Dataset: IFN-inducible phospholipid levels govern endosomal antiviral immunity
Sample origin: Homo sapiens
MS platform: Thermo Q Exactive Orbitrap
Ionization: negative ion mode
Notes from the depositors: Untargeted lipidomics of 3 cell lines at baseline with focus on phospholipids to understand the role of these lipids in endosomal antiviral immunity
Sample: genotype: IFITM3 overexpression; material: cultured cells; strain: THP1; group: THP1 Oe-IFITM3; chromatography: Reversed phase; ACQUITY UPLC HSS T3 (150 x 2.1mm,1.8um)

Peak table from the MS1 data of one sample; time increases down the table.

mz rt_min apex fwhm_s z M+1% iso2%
779.4754 10.19 2.6e4 6 1 37 -
846.6262 10.19 1.6e4 114 - - -
461.1615 10.19 1.1e4 29 - - -
744.5581 10.19 8.7e3 85 - - -
478.1516 10.19 8.3e3 28 - - -
191.9464 10.19 6.7e3 9 - - -
203.9910 10.19 5.1e3 18 - - -
158.9387 10.19 4.8e3 8 - - -
769.5062 10.21 5.0e4 14 1 51 -
219.9780 10.21 9.7e3 43 - - -
621.1926 10.21 8.4e3 26 - - -
203.0328 10.21 7.9e3 10 - - -
467.3068 10.21 5.1e3 10 - - -
243.9101 10.21 4.7e3 10 - - -
585.4011 10.24 1.3e4 14 - - -
1465.9722 10.24 1.0e4 82 - - -
887.5697 10.24 1.0e4 5 - - -
189.0169 10.24 9.6e3 33 - - -
204.9248 10.24 7.2e3 54 - - -
451.3089 10.24 6.4e3 13 - - -
744.4920 10.24 6.3e3 9 - - -
409.1476 10.24 6.0e3 30 - - -
269.1771 10.24 5.8e3 14 - - -
180.9730 10.24 4.7e3 12 - - -
805.4910 10.26 4.1e4 10 1 52 -
579.2168 10.26 1.9e4 89 - - -
793.5061 10.26 1.8e4 8 1 39 -
475.1772 10.26 1.4e4 34 - - -
551.1966 10.26 9.2e3 58 - - -
206.0073 10.26 8.7e3 30 - - -
422.0817 10.26 8.1e3 8 - - -
237.9510 10.26 8.0e3 43 - - -
790.5999 10.26 7.2e3 42 - - -
224.9331 10.26 6.7e3 29 - - -
492.1672 10.26 5.9e3 7 - - -
722.4553 10.26 5.4e3 16 - - -
859.6948 10.28 9.2e3 23 - - -
210.9317 10.28 6.5e3 40 - - -
877.5490 10.30 6.6e4 7 1 49 -
879.5643 10.30 5.4e4 7 1 45 -
